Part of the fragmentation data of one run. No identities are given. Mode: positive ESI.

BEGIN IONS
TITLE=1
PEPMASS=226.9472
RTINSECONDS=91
118.064 191
128.050 301
130.065 356
155.060 999
156.068 234
157.074 193
158.964 379
169.077 218
183.090 248
212.119 420
END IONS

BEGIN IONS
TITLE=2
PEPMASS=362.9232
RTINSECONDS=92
110.070 112
158.964 999
175.034 129
223.154 40
226.951 284
END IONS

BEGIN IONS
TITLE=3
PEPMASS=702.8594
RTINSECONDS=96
175.034 999
176.038 127
327.079 138
396.115 75
441.299 82
442.120 40
442.300 41
479.125 157
480.129 65
END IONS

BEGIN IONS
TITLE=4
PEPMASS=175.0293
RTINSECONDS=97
101.002 395
104.050 166
117.057 162
118.063 624
128.049 431
129.054 312
130.064 999
131.065 186
132.044 611
157.075 310
END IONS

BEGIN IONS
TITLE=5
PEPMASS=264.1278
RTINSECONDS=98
97.967 152
98.059 187
107.048 999
108.051 155
113.071 108
119.048 78
136.075 566
137.078 69
154.073 235
155.080 192
END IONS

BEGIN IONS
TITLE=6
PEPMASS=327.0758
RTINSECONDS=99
98.058 98
116.070 970
127.086 135
141.101 253
169.097 95
175.034 825
186.123 295
187.108 175
213.123 999
214.126 118
END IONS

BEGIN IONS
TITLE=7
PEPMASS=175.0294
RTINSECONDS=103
97.063 289
101.003 272
104.049 169
117.056 308
118.063 414
128.049 581
130.065 999
132.044 336
155.059 144
157.074 152
END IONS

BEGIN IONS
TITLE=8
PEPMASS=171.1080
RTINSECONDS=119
97.063 188
104.048 461
114.090 206
117.056 360
118.064 619
128.048 999
129.047 193
130.064 272
132.044 831
146.059 279
END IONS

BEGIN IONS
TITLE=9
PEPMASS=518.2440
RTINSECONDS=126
107.048 51
116.070 60
136.075 134
155.081 57
261.123 999
262.126 142
286.104 81
304.113 43
385.172 61
403.182 40
END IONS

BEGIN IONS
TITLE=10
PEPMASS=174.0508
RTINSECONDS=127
101.036 153
104.049 296
111.984 210
117.056 155
118.064 576
128.049 999
129.047 209
130.065 219
132.043 853
146.059 360
END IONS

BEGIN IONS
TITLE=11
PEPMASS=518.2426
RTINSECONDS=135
105.065 192
116.070 317
203.066 158
215.138 190
261.123 999
286.103 539
304.114 235
375.187 178
385.172 314
403.183 208
END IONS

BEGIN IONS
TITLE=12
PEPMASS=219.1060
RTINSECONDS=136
103.053 191
120.080 214
130.065 999
131.068 183
144.079 155
169.077 152
190.076 137
191.084 513
192.091 139
201.103 236
END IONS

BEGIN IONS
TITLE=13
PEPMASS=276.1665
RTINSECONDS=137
120.080 417
130.065 217
142.122 607
144.044 254
184.087 155
191.086 176
192.093 228
197.128 999
212.118 435
220.088 247
END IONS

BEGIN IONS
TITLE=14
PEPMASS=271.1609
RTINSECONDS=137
114.090 130
120.080 155
130.064 167
142.122 979
144.044 999
169.134 203
184.087 129
197.128 592
207.150 190
212.118 371
END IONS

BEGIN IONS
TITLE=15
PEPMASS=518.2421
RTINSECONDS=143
116.069 147
136.075 152
215.139 85
261.123 999
262.127 159
286.103 245
304.114 123
375.186 86
385.172 159
403.182 123
END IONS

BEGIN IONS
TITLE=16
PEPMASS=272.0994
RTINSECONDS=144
98.059 171
110.070 170
113.070 202
120.080 370
130.065 268
144.044 451
157.061 289
184.087 329
197.129 999
212.119 960
END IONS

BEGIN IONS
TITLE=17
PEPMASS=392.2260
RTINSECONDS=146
109.075 96
112.111 57
136.086 216
147.055 79
169.134 93
197.128 999
198.132 129
234.124 107
249.171 129
277.166 72
END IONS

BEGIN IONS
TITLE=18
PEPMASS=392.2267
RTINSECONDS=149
109.075 46
110.070 47
116.070 40
136.086 139
147.055 54
169.133 92
197.128 999
198.132 119
234.124 77
249.171 114
END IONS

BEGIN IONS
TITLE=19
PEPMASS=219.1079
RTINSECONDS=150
117.056 785
118.064 760
128.062 277
129.069 516
130.065 599
143.072 401
144.080 524
146.059 546
156.080 999
158.096 281
END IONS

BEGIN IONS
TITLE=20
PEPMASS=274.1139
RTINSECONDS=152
113.070 151
120.080 235
130.064 208
155.060 163
157.061 266
183.091 130
184.087 405
197.129 999
212.118 970
213.121 184
END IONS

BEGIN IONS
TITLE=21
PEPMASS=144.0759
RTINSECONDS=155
103.053 298
115.055 733
116.049 325
117.057 866
118.062 225
128.049 234
129.045 435
130.037 229
130.065 600
144.079 999
END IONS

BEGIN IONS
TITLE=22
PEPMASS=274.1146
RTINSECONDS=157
120.080 163
130.065 167
144.044 129
155.060 132
157.060 287
169.133 107
184.087 342
197.128 820
212.118 999
213.121 162
END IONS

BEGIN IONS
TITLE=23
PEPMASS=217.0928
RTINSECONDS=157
117.056 357
118.064 309
128.062 93
129.069 204
130.065 248
143.072 233
144.080 999
146.059 174
156.081 351
158.096 88
END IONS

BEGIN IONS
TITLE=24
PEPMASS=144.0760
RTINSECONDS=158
103.053 413
115.054 999
116.049 272
117.057 538
117.069 429
118.064 353
128.049 619
129.046 293
130.062 315
142.065 445
END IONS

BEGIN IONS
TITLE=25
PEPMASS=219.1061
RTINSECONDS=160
117.056 346
118.064 345
129.069 234
130.064 304
143.072 251
144.080 999
145.083 125
146.059 194
156.080 420
158.096 147
END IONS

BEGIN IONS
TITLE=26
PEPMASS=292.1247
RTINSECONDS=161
118.064 350
128.048 192
130.064 206
132.044 376
132.080 200
144.080 554
146.059 901
159.091 203
174.055 822
188.071 999
END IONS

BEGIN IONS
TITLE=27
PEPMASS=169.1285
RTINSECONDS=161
95.058 204
103.052 127
104.048 352
117.056 199
118.064 308
120.079 183
124.112 216
128.048 892
132.043 999
146.060 203
END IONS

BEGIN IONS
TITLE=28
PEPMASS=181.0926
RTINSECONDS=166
97.967 479
101.003 276
115.054 138
125.070 999
128.060 105
128.945 84
135.097 86
140.107 100
143.061 102
154.110 88
END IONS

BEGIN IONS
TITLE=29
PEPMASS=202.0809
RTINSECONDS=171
115.053 194
117.056 999
118.064 622
128.061 432
129.069 607
130.064 461
143.072 336
146.059 249
156.081 561
158.095 173
END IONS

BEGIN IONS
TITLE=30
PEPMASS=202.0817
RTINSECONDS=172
117.056 999
118.064 693
128.061 441
129.069 688
130.065 509
132.080 177
143.072 358
146.059 277
156.080 776
157.086 231
END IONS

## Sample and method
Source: Photorhabdus or Xenorhabdus
Mass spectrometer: impact
Preparation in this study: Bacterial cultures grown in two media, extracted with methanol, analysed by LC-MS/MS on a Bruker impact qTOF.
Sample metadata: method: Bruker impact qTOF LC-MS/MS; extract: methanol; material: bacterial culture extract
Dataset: PhotoXeno Thai screen
Keywords: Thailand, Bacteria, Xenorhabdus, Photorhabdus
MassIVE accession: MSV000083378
